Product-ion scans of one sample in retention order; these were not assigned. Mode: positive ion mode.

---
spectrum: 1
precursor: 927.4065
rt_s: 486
peak_mz: [538.3935, 537.3917, 413.2720, 539.4001, 226.9569, 133.9847, 925.6689, 217.0027, 924.0050, 287.0069, 414.2758, 184.8802, 259.1043, 362.1577, 415.2683, 433.0154, 255.2360, 298.9843]
rel_int: [100.0, 82.6, 37.6, 34.8, 21.7, 18.6, 16.1, 15.8, 15.5, 14.0, 14.0, 13.7, 13.7, 13.7, 13.7, 13.7, 13.4, 13.4]

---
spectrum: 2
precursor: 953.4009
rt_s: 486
peak_mz: [293.2444, 675.3539, 158.9671, 442.8696, 532.8927, 704.5159, 164.1171, 242.9264, 377.8955, 476.8843, 795.4811, 329.2402, 563.2218, 942.6086, 205.1144, 252.8949, 265.9795, 398.1547]
rel_int: [100.0, 100.0, 85.5, 83.6, 83.6, 83.6, 81.8, 81.8, 81.8, 81.8, 81.8, 80.0, 80.0, 78.2, 74.5, 72.7, 72.7, 72.7]

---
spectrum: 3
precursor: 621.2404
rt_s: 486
peak_mz: [184.8938, 619.4156, 466.3298, 207.1059, 265.9697, 107.9673, 576.3909, 164.9264, 217.1053, 439.1623, 107.1139, 209.9483, 256.2704, 107.0974, 253.2463, 199.1582, 227.9496, 309.3205]
rel_int: [100.0, 94.8, 63.9, 58.7, 57.7, 55.7, 54.6, 52.6, 52.6, 52.6, 51.5, 48.5, 48.5, 46.4, 46.4, 45.4, 45.4, 43.3]

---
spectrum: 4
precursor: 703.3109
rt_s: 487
peak_mz: [479.2672, 591.3817, 226.9553, 158.9630, 592.3888, 617.4386, 462.2468, 700.8381, 277.9287, 666.4489, 243.9485, 252.8756, 699.9583, 479.3034, 593.4118, 635.4006, 147.0464, 182.8991]
rel_int: [100.0, 99.0, 76.8, 72.2, 62.0, 54.6, 53.7, 48.1, 47.2, 45.4, 44.4, 44.4, 44.4, 42.6, 42.6, 42.6, 41.7, 41.7]

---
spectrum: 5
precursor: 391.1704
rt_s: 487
peak_mz: [149.0216, 334.1769, 99.8526, 150.0299, 309.1453, 140.9897, 225.0533, 231.1124, 107.9641, 166.9413, 332.9083, 375.6738, 165.9374, 360.1602, 389.2415, 368.2847, 247.0201]
rel_int: [100.0, 20.0, 18.8, 18.4, 18.4, 16.5, 16.1, 15.3, 14.1, 14.1, 13.7, 12.9, 12.5, 11.4, 10.2, 6.7, 4.7]

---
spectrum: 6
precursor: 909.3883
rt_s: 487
peak_mz: [226.9492, 301.2251, 231.0159, 173.1385, 375.1879, 286.9291, 371.1510, 414.8990, 315.1016, 538.3966, 213.0161, 216.9204, 362.9228, 579.1124, 102.0140, 184.8774, 223.0959, 242.9150]
rel_int: [100.0, 62.6, 56.0, 54.9, 54.9, 53.8, 52.8, 51.6, 50.5, 50.5, 48.3, 48.3, 48.3, 48.3, 47.2, 46.2, 46.2, 46.2]

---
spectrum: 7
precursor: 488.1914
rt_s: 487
peak_mz: [184.8855, 401.2659, 163.0758, 486.3969, 485.3891, 216.8999, 261.1488, 197.1828, 219.1185, 303.1557, 306.1292, 389.9368, 173.1202, 185.8854, 486.3671, 135.0002, 485.3484, 321.8106]
rel_int: [100.0, 100.0, 98.0, 98.0, 96.1, 92.2, 88.2, 76.5, 76.5, 76.5, 76.5, 70.6, 66.7, 64.7, 62.8, 58.8, 56.8, 54.9]

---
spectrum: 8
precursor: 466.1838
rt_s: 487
peak_mz: [240.9580, 96.0921, 158.9615, 395.2368, 414.3032, 361.3661, 325.1431, 184.8774, 291.9471, 203.0189, 405.1945, 265.0744, 361.2867, 464.3030, 198.1650, 369.3893, 414.2708]
rel_int: [100.0, 88.0, 88.0, 82.0, 78.0, 76.0, 74.0, 70.0, 70.0, 68.0, 64.0, 60.0, 60.0, 50.0, 42.0, 32.0, 24.0]

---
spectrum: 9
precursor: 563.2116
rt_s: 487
peak_mz: [561.3968, 173.0773, 184.8874, 298.3477, 310.3151, 158.9582, 109.1045, 226.9532, 454.2033, 129.9834, 561.4404, 161.1348, 499.1782, 532.3227, 560.3802, 560.3976, 532.3686, 352.1899]
rel_int: [100.0, 70.9, 57.4, 55.9, 41.7, 38.6, 37.8, 37.8, 37.0, 35.4, 33.1, 32.3, 32.3, 32.3, 32.3, 31.5, 30.7, 29.9]

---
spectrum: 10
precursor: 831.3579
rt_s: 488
peak_mz: [829.5950, 226.9486, 608.3480, 719.4545, 141.1078, 808.8453, 216.1033, 255.9358, 409.1865, 642.3124, 583.8107, 371.1548, 308.0789, 243.9392, 720.4638, 144.9689, 129.9879, 353.9475]
rel_int: [100.0, 83.4, 50.4, 50.4, 49.5, 47.8, 45.2, 44.3, 44.3, 44.3, 43.5, 42.6, 41.7, 40.8, 40.8, 40.0, 39.1, 39.1]

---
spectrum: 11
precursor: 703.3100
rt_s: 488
peak_mz: [591.3869, 479.2578, 226.9479, 592.3909, 701.4286, 700.2379, 132.9913, 477.2927, 285.1452, 535.3313, 199.9932, 700.1852, 155.0740, 229.0781, 480.2607, 697.2234, 701.6779, 137.0615]
rel_int: [100.0, 76.1, 47.2, 39.3, 38.0, 36.8, 35.0, 35.0, 33.8, 32.5, 31.9, 31.9, 30.1, 29.5, 29.5, 29.5, 29.5, 28.8]

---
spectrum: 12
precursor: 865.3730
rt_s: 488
peak_mz: [863.5532, 359.1526, 158.9820, 245.0690, 117.0977, 326.8106, 595.8562, 440.2263, 135.0048, 270.2288, 265.9549, 306.8436, 498.9206, 176.9859, 252.8757, 591.9033, 340.6699, 301.2011]
rel_int: [100.0, 68.3, 65.8, 65.8, 61.0, 61.0, 61.0, 59.7, 56.1, 56.1, 54.9, 54.9, 53.7, 52.4, 52.4, 52.4, 51.2, 50.0]

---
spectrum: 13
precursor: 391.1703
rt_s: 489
peak_mz: [149.0218, 389.2519, 225.9171, 254.2448, 184.8854, 230.0551, 389.3045, 250.9772, 335.1200, 375.1726, 389.2064, 173.9803, 323.1689, 157.0307, 253.2493]
rel_int: [100.0, 56.2, 38.8, 29.8, 28.9, 28.1, 28.1, 27.3, 27.3, 25.6, 25.6, 21.5, 20.7, 9.1, 4.1]

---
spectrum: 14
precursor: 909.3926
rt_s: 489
peak_mz: [226.9536, 511.2881, 202.0050, 582.7776, 259.0593, 334.9597, 763.0146, 303.2112, 561.3857, 372.1602, 463.1718, 362.9267, 907.6356, 593.9485, 905.5793, 107.9687, 447.0845, 566.9023]
rel_int: [100.0, 74.4, 66.7, 66.7, 64.1, 60.3, 59.0, 57.7, 57.7, 56.4, 55.2, 53.9, 53.9, 52.6, 52.6, 51.3, 51.3, 51.3]

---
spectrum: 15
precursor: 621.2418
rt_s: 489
peak_mz: [619.4098, 311.2893, 282.9549, 596.0651, 618.3777, 337.3535, 584.3690, 466.3081, 499.1562, 129.9818, 158.9621, 396.2743, 618.1249, 618.4153, 609.4730, 239.2342, 240.9566, 565.6708]
rel_int: [100.0, 83.1, 79.5, 68.7, 65.0, 61.4, 55.4, 54.2, 54.2, 53.0, 53.0, 53.0, 53.0, 53.0, 48.2, 47.0, 45.8, 45.8]

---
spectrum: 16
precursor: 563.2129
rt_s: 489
peak_mz: [561.3895, 187.8935, 345.8432, 560.6714, 561.3332, 243.2063, 107.0500, 174.0748, 560.6125, 544.8537, 194.9507, 559.3409, 429.3371, 171.0994, 285.8245, 156.0645, 293.2511, 560.8152]
rel_int: [100.0, 33.2, 32.6, 32.0, 31.4, 28.5, 27.3, 27.3, 27.3, 26.7, 26.2, 25.6, 25.0, 24.4, 24.4, 23.9, 23.9, 23.9]

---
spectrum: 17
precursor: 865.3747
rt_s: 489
peak_mz: [226.9529, 158.9658, 265.9634, 165.1591, 308.9011, 456.8313, 591.1198, 362.8134, 197.1663, 425.3385, 471.1172, 707.4407, 295.9877, 389.8682, 844.2227, 519.3305, 576.3912, 814.3235]
rel_int: [100.0, 84.6, 82.2, 71.5, 66.7, 66.7, 59.5, 58.4, 57.2, 57.2, 57.2, 57.2, 56.0, 56.0, 56.0, 52.4, 52.4, 52.4]

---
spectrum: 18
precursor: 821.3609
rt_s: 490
peak_mz: [129.9935, 817.6039, 818.7596, 329.2477, 613.9234, 616.5942, 158.9697, 107.9642, 128.9577, 736.0611, 277.2228, 590.6408, 705.9698, 384.2947, 118.0906, 135.0004, 334.9528, 433.2393]
rel_int: [100.0, 84.4, 81.3, 79.7, 79.7, 79.7, 78.2, 76.6, 73.5, 71.9, 68.8, 68.8, 68.8, 67.2, 65.6, 64.1, 64.1, 64.1]

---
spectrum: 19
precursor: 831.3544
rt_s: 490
peak_mz: [719.4733, 720.4479, 829.5841, 828.6241, 627.1108, 809.5259, 129.9881, 152.0726, 255.9330, 403.2264, 426.8750, 605.2848, 158.9647, 172.1216, 748.5217, 767.4915, 292.1686, 434.8066]
rel_int: [100.0, 54.7, 53.9, 45.3, 41.4, 41.4, 39.9, 39.9, 39.9, 37.5, 37.5, 37.5, 36.7, 35.9, 35.9, 35.9, 35.2, 34.4]

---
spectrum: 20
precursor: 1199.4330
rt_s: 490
peak_mz: [199.9849, 266.9575, 866.6155, 335.1386, 677.7495, 809.7693, 345.8954, 844.5639, 619.0875, 219.1814, 904.7579, 123.9469, 439.1751, 435.2010, 730.2949, 865.6315, 563.2194, 842.3212]
rel_int: [100.0, 94.6, 94.6, 91.1, 87.6, 87.6, 82.2, 82.2, 80.4, 78.6, 78.6, 76.8, 75.0, 73.2, 73.2, 73.2, 69.7, 67.9]

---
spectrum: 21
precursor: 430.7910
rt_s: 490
peak_mz: [184.8873, 226.9539, 311.2962, 312.2992, 311.3718, 341.1920, 429.1767, 210.1042, 356.1607, 313.3028, 158.9621, 428.3031, 302.1451, 368.2394, 150.0813, 205.0176, 260.2526, 289.1859]
rel_int: [100.0, 76.0, 66.7, 61.4, 53.1, 43.7, 43.7, 40.6, 38.5, 35.4, 34.4, 34.4, 33.3, 33.3, 32.3, 32.3, 30.2, 30.2]

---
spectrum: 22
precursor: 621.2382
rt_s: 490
peak_mz: [585.3804, 467.3406, 352.8892, 618.4778, 226.9715, 265.2855, 618.4478, 252.0822, 380.7447, 391.2079, 164.0662, 578.0743, 619.3715, 162.9363, 350.1950, 554.8647, 200.8612, 296.9061]
rel_int: [100.0, 98.4, 90.3, 90.3, 85.5, 82.3, 79.0, 75.8, 75.8, 75.8, 74.2, 72.5, 72.5, 71.0, 69.4, 69.4, 67.7, 67.7]

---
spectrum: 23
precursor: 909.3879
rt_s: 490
peak_mz: [226.9532, 430.9241, 766.8961, 301.2152, 439.2168, 573.1656, 246.8953, 327.8516, 331.9255, 353.0500, 540.7876, 559.8123, 907.6816, 393.0873, 158.9585, 487.7417, 791.0084, 906.7525]
rel_int: [100.0, 66.3, 60.4, 55.8, 54.6, 54.6, 52.3, 51.2, 51.2, 51.2, 48.8, 48.8, 48.8, 46.5, 45.3, 45.3, 44.2, 44.2]

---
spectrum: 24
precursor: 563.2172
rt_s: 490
peak_mz: [561.3951, 226.9527, 184.8948, 107.9560, 306.1784, 372.1683, 443.8715, 175.1059, 282.2759, 511.3292, 560.4011, 158.9644, 173.0765, 532.3556, 540.8246, 331.1898, 184.8533, 559.3557]
rel_int: [100.0, 44.4, 37.1, 32.6, 29.8, 27.5, 27.0, 25.3, 24.7, 24.7, 24.7, 23.0, 23.0, 21.4, 21.4, 20.8, 20.2, 20.2]

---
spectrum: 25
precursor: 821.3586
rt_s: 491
peak_mz: [398.2302, 568.8947, 134.9989, 694.5830, 119.0919, 255.2202, 477.3191, 150.9310, 392.9417, 523.3885, 564.4128, 161.1072, 235.1211, 243.9426, 476.3717, 757.5110, 764.5112, 263.0856]
rel_int: [100.0, 87.7, 84.2, 84.2, 80.7, 80.7, 80.7, 79.0, 77.2, 77.2, 77.2, 75.4, 75.4, 75.4, 71.9, 71.9, 71.9, 70.2]

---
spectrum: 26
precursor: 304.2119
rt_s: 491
peak_mz: [212.2342, 214.2497, 158.8918, 234.1303, 304.2138, 262.2244, 288.1579, 262.2502, 213.2023, 153.9460]
rel_int: [100.0, 25.7, 21.9, 19.1, 16.9, 15.8, 13.1, 8.2, 7.1, 2.7]

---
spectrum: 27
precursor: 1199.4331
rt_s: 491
peak_mz: [921.6050, 242.9241, 382.3035, 495.8449, 789.1341, 946.5604, 219.1666, 319.9535, 731.4161, 581.2463, 259.9283, 311.9374, 420.8311, 304.9606, 363.9286, 430.9183, 1197.1647, 281.9282]
rel_int: [100.0, 68.9, 68.9, 68.9, 66.2, 66.2, 64.8, 64.8, 64.8, 63.5, 60.8, 58.1, 58.1, 56.7, 56.7, 56.7, 56.7, 54.0]

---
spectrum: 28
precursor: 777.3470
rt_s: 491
peak_mz: [197.9775, 763.8510, 317.0977, 304.9989, 461.3192, 610.3483, 681.2667, 95.0862, 510.2854, 739.5369, 231.0192, 302.2177, 442.2249, 538.3973, 330.1365, 544.8169, 613.6224, 302.1910]
rel_int: [100.0, 88.4, 73.9, 65.2, 63.8, 63.8, 63.8, 62.3, 60.8, 60.8, 59.4, 59.4, 59.4, 59.4, 56.5, 56.5, 56.5, 55.1]

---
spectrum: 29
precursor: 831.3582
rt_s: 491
peak_mz: [719.4752, 720.4803, 221.0831, 829.5779, 222.0909, 270.9820, 133.0648, 185.0968, 186.1163, 359.0586, 226.9501, 129.9881, 607.3326, 207.9547, 496.2146, 774.6093, 149.0444, 406.9516]
rel_int: [100.0, 90.5, 87.1, 78.8, 72.9, 71.7, 64.7, 63.5, 60.0, 58.8, 56.5, 54.1, 54.1, 51.7, 51.7, 51.7, 50.6, 50.6]

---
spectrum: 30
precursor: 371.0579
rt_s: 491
peak_mz: [368.4252, 369.4208, 325.3373, 316.1591, 122.0926, 319.0534, 200.8640, 339.0264, 283.2647, 369.2635, 282.2792, 357.1378, 309.1316, 175.9443, 216.9148, 355.1922, 266.9835, 324.3186]
rel_int: [100.0, 54.3, 35.1, 33.8, 31.8, 31.1, 27.8, 27.1, 25.8, 24.5, 23.8, 23.2, 22.5, 21.9, 21.9, 19.9, 18.5, 18.5]

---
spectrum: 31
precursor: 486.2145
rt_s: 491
peak_mz: [275.9253, 350.7463, 115.8905, 128.9599, 468.2229, 218.8625, 374.2347, 484.4680, 173.9830, 312.1624, 483.3652, 107.0274, 265.1330, 425.3629, 107.9642, 217.0848, 158.9570, 123.9402]
rel_int: [100.0, 98.1, 92.5, 92.5, 90.6, 81.1, 81.1, 73.6, 71.7, 71.7, 71.7, 69.8, 69.8, 69.8, 67.9, 66.0, 60.4, 58.5]

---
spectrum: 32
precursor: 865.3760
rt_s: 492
peak_mz: [471.1171, 863.6191, 279.0815, 327.2139, 277.1598, 296.9231, 158.9683, 269.7090, 128.1363, 262.8855, 369.1411, 445.3233, 223.0605, 549.4350, 371.1611, 448.1796, 255.2361, 352.9078]
rel_int: [100.0, 89.5, 80.6, 77.6, 76.1, 74.6, 71.6, 70.1, 67.1, 67.1, 67.1, 67.1, 65.6, 65.6, 62.7, 62.7, 61.2, 61.2]

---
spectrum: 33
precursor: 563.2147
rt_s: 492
peak_mz: [561.3876, 371.1616, 560.3896, 532.8515, 395.4232, 148.9351, 560.6837, 513.7892, 561.2163, 400.2942, 240.9645, 561.3295, 327.2391, 151.8272, 267.2697, 282.2864, 337.1637, 560.1842]
rel_int: [100.0, 76.3, 65.0, 62.9, 51.6, 49.5, 48.5, 46.4, 46.4, 45.4, 44.3, 43.3, 41.3, 40.2, 38.2, 38.2, 37.1, 36.1]

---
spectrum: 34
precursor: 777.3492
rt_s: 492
peak_mz: [243.9392, 583.8156, 218.9153, 759.8015, 339.0333, 214.9609, 223.1019, 226.9712, 572.1265, 661.8327, 692.4280, 474.6828, 232.1487, 281.0597, 371.1625, 476.0367, 774.8245, 694.0316]
rel_int: [100.0, 100.0, 98.2, 92.4, 90.6, 88.7, 88.7, 86.8, 84.9, 83.0, 83.0, 81.2, 77.4, 77.4, 77.4, 77.4, 77.4, 75.5]

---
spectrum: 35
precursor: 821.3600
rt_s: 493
peak_mz: [135.0048, 218.9271, 579.4476, 158.9622, 207.1086, 468.3085, 585.4084, 592.5036, 251.1852, 389.1787, 392.9215, 787.5126, 273.1779, 435.8773, 147.1116, 531.8820, 264.9221, 590.3836]
rel_int: [100.0, 57.6, 54.3, 53.3, 51.1, 50.0, 50.0, 50.0, 48.9, 48.9, 47.8, 47.8, 46.7, 46.7, 45.7, 45.7, 44.6, 44.6]

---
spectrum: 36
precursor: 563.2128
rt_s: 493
peak_mz: [561.4050, 175.0161, 474.8953, 121.9188, 431.3848, 283.2829, 429.0977, 560.3813, 369.2057, 372.1447, 158.9567, 492.3892, 533.1450, 546.5178, 275.8687, 282.2722, 104.9986, 558.8560]
rel_int: [100.0, 32.2, 29.8, 28.7, 28.7, 25.2, 24.6, 24.6, 24.0, 24.0, 22.8, 22.8, 22.8, 22.8, 22.2, 22.2, 21.7, 21.7]

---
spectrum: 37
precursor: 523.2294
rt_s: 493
peak_mz: [252.8712, 184.8835, 329.2461, 330.2410, 520.4869, 98.9220, 159.1376, 371.1663, 462.2939, 270.2745, 371.2238, 506.4436, 305.1723, 369.1904, 393.1267, 437.2163, 521.2929, 390.0626]
rel_int: [100.0, 85.5, 71.0, 65.2, 63.8, 60.9, 59.4, 59.4, 55.1, 53.6, 52.2, 50.7, 49.3, 47.8, 46.4, 40.6, 37.7, 34.8]

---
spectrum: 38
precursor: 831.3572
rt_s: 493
peak_mz: [607.3384, 719.4604, 720.4736, 747.5027, 265.9565, 318.2004, 132.9820, 135.0002, 364.9274, 608.3625, 719.1334, 364.7450, 162.9058, 552.2740, 646.4046, 762.6075, 495.2005, 808.0190]
rel_int: [100.0, 94.6, 84.7, 50.5, 49.6, 49.6, 46.9, 46.9, 45.0, 45.0, 45.0, 44.2, 43.3, 43.3, 43.3, 43.3, 42.3, 42.3]

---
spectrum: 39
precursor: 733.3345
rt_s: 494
peak_mz: [158.9639, 711.4527, 252.8915, 372.1755, 265.0777, 566.1157, 113.0626, 121.0108, 181.9422, 210.0664, 226.9593, 701.7975, 163.1098, 224.0691, 234.0753, 347.1657, 722.8477, 441.4255]
rel_int: [100.0, 73.0, 66.2, 66.2, 64.9, 63.5, 62.2, 62.2, 62.2, 62.2, 62.2, 62.2, 60.8, 60.8, 60.8, 60.8, 60.8, 58.1]

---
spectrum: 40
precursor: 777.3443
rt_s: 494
peak_mz: [129.9789, 774.5110, 467.4734, 687.9838, 329.1497, 218.9124, 775.5181, 122.0156, 296.0079, 441.3251, 707.4735, 775.2513, 252.1293, 423.2267, 442.2873, 714.7319, 216.9204, 575.2777]
rel_int: [100.0, 94.9, 89.8, 86.5, 84.8, 79.7, 78.0, 76.3, 76.3, 76.3, 76.3, 76.3, 74.6, 74.6, 74.6, 74.6, 71.2, 71.2]

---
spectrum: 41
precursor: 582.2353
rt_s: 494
peak_mz: [200.2240, 255.2422, 501.5155, 343.2276, 184.8855, 243.9424, 507.2502, 175.0424, 226.9623, 122.0947, 441.7015, 243.1379, 160.9631, 280.9196, 579.5551, 129.9857, 164.1731, 371.1658]
rel_int: [100.0, 98.3, 96.5, 93.0, 89.5, 80.7, 80.7, 79.0, 79.0, 75.5, 75.5, 73.7, 72.0, 72.0, 72.0, 70.2, 70.2, 68.4]

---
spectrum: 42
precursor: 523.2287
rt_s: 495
peak_mz: [105.0659, 521.3149, 500.5310, 184.8893, 283.2579, 298.3524, 130.1536, 252.8852, 475.3293, 344.8888, 218.9212, 271.3160, 278.2308, 390.1806, 181.9422, 385.1257, 227.0372, 330.1218]
rel_int: [100.0, 89.1, 87.3, 85.5, 83.6, 83.6, 81.8, 76.4, 76.4, 74.5, 72.7, 72.7, 70.9, 69.1, 63.6, 63.6, 61.8, 61.8]

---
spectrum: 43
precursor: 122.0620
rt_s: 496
peak_mz: [106.0660, 107.0732, 105.8837, 120.0779, 108.0789, 106.9328, 106.8752]
rel_int: [100.0, 71.0, 38.2, 38.2, 35.9, 21.4, 14.5]

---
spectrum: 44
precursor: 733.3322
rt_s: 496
peak_mz: [158.9615, 226.9535, 601.8233, 120.9869, 164.1173, 194.1099, 208.1501, 338.3271, 466.3690, 449.3353, 570.3059, 731.4625, 174.9374, 217.0879, 405.2907, 647.5551, 225.1105, 362.9235]
rel_int: [100.0, 57.4, 56.4, 52.1, 52.1, 52.1, 51.1, 46.8, 46.8, 45.8, 45.8, 45.8, 44.7, 44.7, 44.7, 43.6, 42.6, 42.6]

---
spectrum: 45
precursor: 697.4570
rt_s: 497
peak_mz: [360.3224, 311.2969, 361.3262, 243.9399, 694.4661, 362.3317, 127.9766, 226.9495, 196.8510, 107.9644, 135.0052, 313.2998, 207.8259, 177.7841, 209.0759, 211.0258, 249.0111, 695.6914]
rel_int: [100.0, 28.9, 26.4, 9.0, 7.5, 7.4, 6.0, 5.8, 5.6, 5.4, 5.2, 5.1, 4.9, 4.8, 4.8, 4.8, 4.8, 4.8]

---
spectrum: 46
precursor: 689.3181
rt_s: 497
peak_mz: [686.4435, 371.1674, 226.9514, 687.4714, 687.1262, 429.3794, 615.5478, 487.3820, 249.9353, 352.8075, 672.5687, 215.9460, 309.7098, 658.3677, 221.2396, 310.0251, 129.9859, 669.4290]
rel_int: [100.0, 70.1, 46.0, 45.2, 42.3, 38.0, 38.0, 36.5, 35.8, 35.8, 35.8, 35.0, 35.0, 35.0, 34.3, 34.3, 33.6, 33.6]

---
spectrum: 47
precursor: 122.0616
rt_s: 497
peak_mz: [107.0714, 106.0645, 107.0214, 108.0761, 120.0758]
rel_int: [100.0, 96.4, 42.0, 41.1, 35.7]

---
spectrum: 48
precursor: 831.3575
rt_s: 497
peak_mz: [719.4648, 773.5760, 221.0797, 608.3381, 720.4728, 439.1799, 147.0782, 237.1247, 267.0818, 362.9291, 477.2373, 575.2076, 608.3007, 645.3898, 269.0725, 549.3566, 607.3428, 762.8900]
rel_int: [100.0, 54.2, 52.8, 50.0, 42.4, 34.0, 33.3, 33.3, 33.3, 32.6, 32.6, 32.6, 32.6, 32.0, 31.3, 31.3, 30.5, 30.5]

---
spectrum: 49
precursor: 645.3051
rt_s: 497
peak_mz: [121.0134, 643.4310, 137.0059, 403.1471, 309.1217, 559.3658, 122.9895, 310.1898, 172.1114, 293.1428, 645.3089, 163.1398, 423.9529, 372.1839, 643.4717, 158.9624, 642.4417, 408.2743]
rel_int: [100.0, 58.2, 40.7, 31.9, 30.8, 30.2, 29.1, 29.1, 28.6, 28.6, 28.0, 26.9, 26.9, 25.3, 24.7, 24.2, 24.2, 23.6]

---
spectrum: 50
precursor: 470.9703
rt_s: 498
peak_mz: [172.1147, 116.0514, 128.1404, 469.3900, 134.0954, 429.3088, 116.1350, 142.1171, 154.9082, 171.0372, 198.9703, 204.0883, 168.9741, 195.9944, 468.3051, 126.1190, 173.1179, 111.9124]
rel_int: [100.0, 40.8, 27.8, 9.5, 9.0, 8.5, 7.9, 7.9, 7.9, 7.9, 7.9, 7.9, 7.8, 7.6, 7.6, 7.3, 7.3, 7.1]

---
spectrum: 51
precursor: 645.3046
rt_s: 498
peak_mz: [153.0031, 643.7726, 172.1199, 226.9476, 241.1501, 185.8885, 445.2397, 171.0140, 575.8898, 643.4689, 391.3036, 509.1804, 546.2211, 235.9184, 473.1105, 642.4236, 104.9825, 121.0166]
rel_int: [100.0, 72.8, 70.4, 70.4, 69.1, 67.9, 63.0, 61.7, 60.5, 60.5, 55.5, 54.3, 54.3, 53.1, 53.1, 53.1, 51.8, 51.8]

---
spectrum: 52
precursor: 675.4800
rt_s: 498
peak_mz: [111.1167, 338.3374, 321.3413, 128.1080, 107.0872, 181.1924, 100.0816, 197.9693, 205.1203, 303.3020, 576.3867, 108.0926, 113.9427, 321.3183, 571.5137, 639.3813, 325.0827, 671.9384]
rel_int: [100.0, 97.3, 84.9, 74.0, 69.9, 67.1, 65.8, 65.8, 65.8, 61.6, 61.6, 60.3, 60.3, 60.3, 60.3, 60.3, 58.9, 58.9]

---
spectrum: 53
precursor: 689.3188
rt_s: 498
peak_mz: [687.4628, 686.9789, 686.4448, 369.7803, 441.1210, 345.9066, 372.2414, 175.9550, 658.9340, 114.9285, 129.9864, 615.0239, 143.0725, 578.5820, 686.9308, 653.3466, 682.0883, 227.9442]
rel_int: [100.0, 45.0, 40.7, 39.3, 37.9, 35.7, 35.7, 35.0, 35.0, 31.4, 31.4, 31.4, 30.7, 30.7, 30.7, 30.0, 30.0, 29.3]

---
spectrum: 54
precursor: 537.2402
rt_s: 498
peak_mz: [533.2516, 158.9622, 149.8791, 200.8585, 537.2420, 130.9862, 432.3038, 129.9859, 306.0602, 479.2172, 385.1771, 197.9792, 475.2953, 478.2417, 535.4580, 184.8858, 167.1011, 535.3034]
rel_int: [100.0, 88.5, 85.3, 80.3, 78.7, 77.0, 73.8, 72.1, 70.5, 67.2, 65.6, 63.9, 63.9, 63.9, 63.9, 60.6, 59.0, 59.0]

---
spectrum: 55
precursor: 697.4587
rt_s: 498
peak_mz: [311.2913, 184.8921, 253.0670, 235.0572, 312.2888, 694.4732, 440.3147, 360.3217, 697.4633, 359.1531, 565.1132, 695.4955, 226.9449, 207.0621, 272.2450, 355.1174, 181.0577, 273.2245]
rel_int: [100.0, 69.2, 68.5, 60.0, 59.2, 54.6, 50.8, 49.2, 43.8, 42.3, 40.0, 38.5, 37.7, 36.2, 36.2, 36.2, 35.4, 35.4]

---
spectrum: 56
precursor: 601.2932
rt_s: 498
peak_mz: [598.8943, 598.4160, 196.9917, 179.0041, 226.9583, 230.9922, 264.1263, 330.2344, 344.2244, 180.9880, 223.0458, 283.1059, 299.0259, 598.4028, 129.9970, 194.9948, 591.9187, 599.4492]
rel_int: [100.0, 65.1, 61.4, 60.2, 60.2, 60.2, 59.0, 57.8, 56.6, 55.4, 55.4, 55.4, 55.4, 55.4, 54.2, 54.2, 54.2, 54.2]

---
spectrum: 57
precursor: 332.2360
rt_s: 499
peak_mz: [240.2651, 128.9555, 177.0285, 199.9372, 115.0587, 330.2091, 201.1660, 117.0699, 120.0888, 289.1827, 200.1337, 175.1981]
rel_int: [100.0, 91.5, 83.1, 79.7, 78.0, 76.3, 66.1, 57.7, 57.7, 52.6, 49.2, 44.1]

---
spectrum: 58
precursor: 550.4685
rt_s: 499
peak_mz: [299.3469, 509.3290, 548.3459, 437.2172, 510.2889, 435.3631, 473.3535, 526.6175, 155.0024, 293.1459, 321.1510, 548.6193, 343.1360, 329.2117, 218.9834, 298.3519, 497.7839, 134.9981]
rel_int: [100.0, 65.8, 63.1, 59.2, 59.2, 57.9, 56.6, 55.3, 52.6, 51.3, 51.3, 51.3, 50.0, 48.7, 47.4, 47.4, 46.1, 43.4]

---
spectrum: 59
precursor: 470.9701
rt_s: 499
peak_mz: [172.1137, 116.0533, 173.1151, 469.3807, 184.8925, 204.0885, 250.8798, 254.0390, 128.1431, 268.0351, 160.0984, 129.1454, 200.1455, 205.9706, 208.0835, 236.0377, 469.2660, 129.9904]
rel_int: [100.0, 30.0, 19.4, 15.8, 14.9, 14.2, 10.8, 10.8, 9.9, 9.9, 9.5, 9.3, 9.3, 9.0, 9.0, 9.0, 9.0, 8.8]

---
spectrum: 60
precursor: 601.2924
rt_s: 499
peak_mz: [598.3976, 598.9030, 194.9982, 164.9828, 599.4029, 599.4402, 178.9996, 437.2313, 555.6528, 184.8885, 365.2206, 214.9613, 225.1015, 464.2052, 598.2838, 554.3821, 557.6391, 192.0192]
rel_int: [100.0, 76.5, 60.7, 55.1, 47.6, 44.1, 43.4, 40.7, 40.7, 37.9, 37.2, 35.8, 34.5, 33.8, 33.8, 33.1, 32.4, 31.7]

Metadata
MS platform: maXis
Run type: standard
Material: natural product library compound MLS001158712
Method: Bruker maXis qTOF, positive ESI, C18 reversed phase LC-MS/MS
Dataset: NIH Natural Products Library
